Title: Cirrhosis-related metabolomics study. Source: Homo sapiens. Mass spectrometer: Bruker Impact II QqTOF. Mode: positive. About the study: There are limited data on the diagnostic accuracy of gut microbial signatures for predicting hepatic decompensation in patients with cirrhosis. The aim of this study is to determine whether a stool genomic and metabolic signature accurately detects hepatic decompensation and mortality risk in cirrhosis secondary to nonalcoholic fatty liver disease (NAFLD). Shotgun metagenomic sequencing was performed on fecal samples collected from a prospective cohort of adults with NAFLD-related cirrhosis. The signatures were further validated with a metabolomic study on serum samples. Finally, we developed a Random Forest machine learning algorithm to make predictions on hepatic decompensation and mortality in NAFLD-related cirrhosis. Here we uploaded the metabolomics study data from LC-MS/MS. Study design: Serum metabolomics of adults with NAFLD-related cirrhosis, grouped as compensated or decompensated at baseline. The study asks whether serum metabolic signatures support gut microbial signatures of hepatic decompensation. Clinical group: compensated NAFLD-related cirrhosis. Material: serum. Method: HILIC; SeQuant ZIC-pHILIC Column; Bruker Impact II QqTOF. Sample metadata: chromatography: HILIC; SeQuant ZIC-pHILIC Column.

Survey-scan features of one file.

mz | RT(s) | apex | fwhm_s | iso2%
852.569 | 142 | 2.3e3 | 48 | -
730.270 | 142 | 2.2e3 | 45 | -
784.809 | 142 | 2.1e3 | 39 | -
719.262 | 142 | 2.1e3 | 36 | -
709.502 | 142 | 2.0e3 | 27 | -
755.289 | 142 | 2.0e3 | 36 | -
788.064 | 142 | 1.9e3 | 42 | -
762.795 | 142 | 1.9e3 | 45 | -
722.766 | 142 | 1.6e3 | 21 | -
672.479 | 145 | 2.4e3 | 71 | -
788.312 | 145 | 2.1e3 | 51 | -
777.305 | 145 | 2.0e3 | 42 | -
809.828 | 145 | 2.0e3 | 42 | -
831.843 | 145 | 1.9e3 | 42 | -
745.027 | 145 | 1.8e3 | 36 | -
643.457 | 145 | 1.7e3 | 27 | -
773.302 | 145 | 1.6e3 | 12 | -
767.043 | 145 | 1.5e3 | 39 | -
741.278 | 148 | 2.3e3 | 30 | -
803.073 | 148 | 2.1e3 | 45 | -
147.107 | 148 | 2.1e3 | 21 | -
766.298 | 148 | 1.9e3 | 36 | -
744.779 | 148 | 1.8e3 | 45 | -
824.836 | 148 | 1.8e3 | 56 | -
795.317 | 148 | 1.8e3 | 42 | -
712.254 | 148 | 1.6e3 | 21 | -
836.093 | 148 | 1.6e3 | 74 | -
835.846 | 148 | 1.5e3 | 48 | -
843.597 | 148 | 1.4e3 | 122 | -
814.079 | 151 | 2.4e3 | 59 | -
774.049 | 151 | 2.3e3 | 51 | -
752.033 | 151 | 2.3e3 | 42 | -
722.466 | 151 | 2.0e3 | 12 | -
810.077 | 151 | 2.0e3 | 51 | -
828.341 | 151 | 1.9e3 | 56 | -
737.774 | 151 | 1.8e3 | 42 | -
817.831 | 151 | 1.7e3 | 56 | -
708.000 | 151 | 1.7e3 | 12 | -
832.090 | 151 | 1.6e3 | 45 | -
737.025 | 151 | 1.5e3 | 27 | -
813.830 | 154 | 2.2e3 | 42 | -
520.340 | 154 | 2.2e3 | 12 | -
803.318 | 154 | 1.8e3 | 45 | -
763.288 | 154 | 1.5e3 | 74 | -
701.245 | 154 | 1.5e3 | 33 | -
738.024 | 154 | 1.4e3 | 33 | -
807.070 | 154 | 1.3e3 | 53 | -
213.118 | 157 | 2.2e3 | 21 | -
620.394 | 157 | 2.1e3 | 12 | -
476.313 | 157 | 2.0e3 | 12 | -
810.328 | 157 | 1.8e3 | 62 | -
850.357 | 157 | 1.8e3 | 51 | -
707.307 | 157 | 1.6e3 | 116 | -
864.864 | 157 | 1.5e3 | 53 | -
198.154 | 160 | 2.4e3 | 12 | -
103.080 | 160 | 2.3e3 | 21 | -
436.262 | 160 | 2.2e3 | 47 | -
405.219 | 160 | 2.1e3 | 12 | -
721.717 | 160 | 2.0e3 | 104 | -
442.169 | 160 | 1.7e3 | 15 | -
854.103 | 160 | 1.5e3 | 30 | -
885.560 | 160 | 1.4e3 | 53 | -
521.427 | 163 | 1.4e3 | 39 | -
712.717 | 163 | 1.3e3 | 24 | -
770.552 | 166 | 1.6e3 | 24 | -
839.844 | 166 | 1.2e3 | 68 | -
836.340 | 166 | 1.1e3 | 27 | -
377.239 | 169 | 2.5e3 | 27 | -
190.113 | 169 | 1.8e3 | 12 | -
692.697 | 169 | 1.4e3 | 83 | -
684.487 | 169 | 1.4e3 | 92 | -
683.691 | 169 | 1.3e3 | 56 | -
868.867 | 169 | 1.3e3 | 80 | -
123.085 | 172 | 2.5e3 | 30 | -
357.212 | 172 | 1.9e3 | 45 | -
237.139 | 172 | 1.9e3 | 18 | -
721.917 | 172 | 1.8e3 | 101 | -
135.107 | 172 | 1.7e3 | 12 | -
704.306 | 172 | 1.7e3 | 68 | -
824.345 | 172 | 1.3e3 | 21 | -
686.891 | 172 | 1.3e3 | 24 | -
747.737 | 172 | 1.2e3 | 92 | -
185.087 | 172 | 1.2e3 | 12 | -
897.634 | 172 | 1.1e3 | 44 | -
727.916 | 172 | 1.1e3 | 21 | -
821.833 | 172 | 1.1e3 | 27 | -
804.566 | 172 | 1.0e3 | 24 | -
826.592 | 172 | 9.9e2 | 24 | -
412.276 | 175 | 2.4e3 | 30 | -
167.112 | 175 | 2.3e3 | 30 | -
271.161 | 175 | 1.8e3 | 33 | -
253.151 | 175 | 1.6e3 | 21 | -
393.239 | 175 | 1.5e3 | 50 | -
722.115 | 175 | 1.5e3 | 110 | -
225.118 | 175 | 1.5e3 | 36 | -
317.217 | 175 | 1.4e3 | 30 | -
255.166 | 175 | 1.2e3 | 12 | -
857.863 | 175 | 1.1e3 | 44 | -
876.121 | 175 | 1.0e3 | 44 | -
672.285 | 175 | 9.6e2 | 41 | -
767.292 | 175 | 9.2e2 | 27 | -
683.890 | 178 | 1.6e3 | 65 | -
748.331 | 178 | 1.5e3 | 18 | -
704.704 | 178 | 1.4e3 | 80 | -
337.244 | 178 | 1.4e3 | 30 | -
744.932 | 178 | 1.3e3 | 89 | -
739.129 | 178 | 1.3e3 | 39 | -
733.926 | 178 | 1.2e3 | 18 | -
730.766 | 178 | 1.1e3 | 24 | -
681.087 | 181 | 1.4e3 | 38 | -
733.128 | 181 | 1.2e3 | 33 | -
707.703 | 181 | 1.2e3 | 36 | -
789.056 | 181 | 1.1e3 | 24 | -
690.094 | 181 | 1.1e3 | 36 | -
316.206 | 184 | 2.3e3 | 15 | -
369.234 | 184 | 2.2e3 | 21 | -
745.133 | 184 | 1.8e3 | 110 | -
778.298 | 184 | 1.3e3 | 39 | -
727.324 | 184 | 1.2e3 | 53 | -
728.517 | 184 | 1.2e3 | 39 | -
858.105 | 184 | 1.0e3 | 51 | -
760.035 | 184 | 1.0e3 | 60 | -
125.100 | 184 | 8.5e2 | 18 | -
333.213 | 187 | 2.3e3 | 27 | -
718.913 | 187 | 1.6e3 | 89 | -
712.910 | 187 | 1.6e3 | 53 | -
295.118 | 187 | 1.2e3 | 18 | -
736.129 | 187 | 1.0e3 | 18 | -
476.286 | 187 | 1.0e3 | 33 | -
872.369 | 187 | 1.0e3 | 27 | -
832.837 | 187 | 9.9e2 | 44 | -
886.881 | 187 | 9.3e2 | 42 | -
724.322 | 187 | 8.3e2 | 21 | -
128.112 | 190 | 2.4e3 | 12 | -
669.476 | 190 | 1.2e3 | 15 | -
669.279 | 190 | 9.4e2 | 15 | -
704.902 | 190 | 8.8e2 | 42 | -
695.699 | 192 | 1.5e3 | 83 | -
727.925 | 192 | 1.4e3 | 39 | -
879.874 | 192 | 9.3e2 | 65 | -
730.724 | 195 | 2.0e3 | 62 | -
742.131 | 195 | 1.8e3 | 116 | -
724.720 | 195 | 1.6e3 | 110 | -
768.148 | 195 | 1.4e3 | 57 | -
757.343 | 195 | 1.4e3 | 54 | -
213.118 | 195 | 1.3e3 | 21 | -
789.362 | 195 | 1.2e3 | 24 | -
759.343 | 195 | 1.0e3 | 42 | -
784.805 | 195 | 9.2e2 | 15 | -
315.141 | 198 | 2.2e3 | 45 | -
713.311 | 198 | 1.6e3 | 92 | -
125.076 | 198 | 1.4e3 | 77 | -
749.520 | 198 | 9.7e2 | 33 | -
841.998 | 198 | 7.2e2 | 21 | -
706.507 | 201 | 1.1e3 | 33 | -
722.312 | 201 | 1.1e3 | 48 | -
678.287 | 201 | 1.1e3 | 50 | -
710.708 | 201 | 1.1e3 | 33 | -
701.901 | 201 | 1.0e3 | 39 | -
861.365 | 201 | 9.5e2 | 21 | -
687.292 | 201 | 8.8e2 | 33 | -
143.123 | 204 | 2.3e3 | 15 | -
725.446 | 204 | 1.5e3 | 21 | -
689.893 | 204 | 1.1e3 | 60 | -
930.661 | 204 | 1.0e3 | 24 | -
792.805 | 204 | 9.8e2 | 18 | -
831.593 | 204 | 7.0e2 | 18 | -
731.321 | 207 | 7.6e2 | 15 | -
769.412 | 210 | 2.4e3 | 39 | -
915.407 | 210 | 1.3e3 | 30 | -
835.842 | 210 | 1.1e3 | 36 | -
806.379 | 210 | 9.7e2 | 36 | -
861.861 | 210 | 9.2e2 | 39 | -
701.505 | 213 | 1.5e3 | 30 | -
883.628 | 213 | 1.0e3 | 21 | -
122.101 | 216 | 1.4e3 | 80 | -
188.134 | 216 | 1.3e3 | 12 | -
715.712 | 216 | 1.1e3 | 21 | -
767.539 | 216 | 9.2e2 | 15 | -
780.958 | 216 | 8.7e2 | 12 | -
701.700 | 219 | 1.4e3 | 36 | -
448.311 | 219 | 1.3e3 | 33 | -
251.156 | 219 | 1.1e3 | 36 | -
782.756 | 219 | 1.0e3 | 27 | -
773.954 | 219 | 9.8e2 | 48 | -
938.658 | 219 | 8.0e2 | 24 | -
751.136 | 222 | 2.0e3 | 116 | -
733.920 | 222 | 1.5e3 | 78 | -
743.525 | 222 | 1.4e3 | 30 | -
709.506 | 222 | 1.4e3 | 15 | -
728.120 | 222 | 1.2e3 | 30 | -
459.259 | 225 | 2.2e3 | 48 | -
750.535 | 225 | 2.2e3 | 54 | -
713.504 | 225 | 1.9e3 | 72 | -
191.170 | 225 | 1.9e3 | 110 | -
736.328 | 225 | 1.8e3 | 107 | -
725.113 | 225 | 1.8e3 | 48 | -
765.348 | 225 | 1.8e3 | 107 | -
803.373 | 225 | 1.5e3 | 75 | -
725.317 | 225 | 1.4e3 | 50 | -
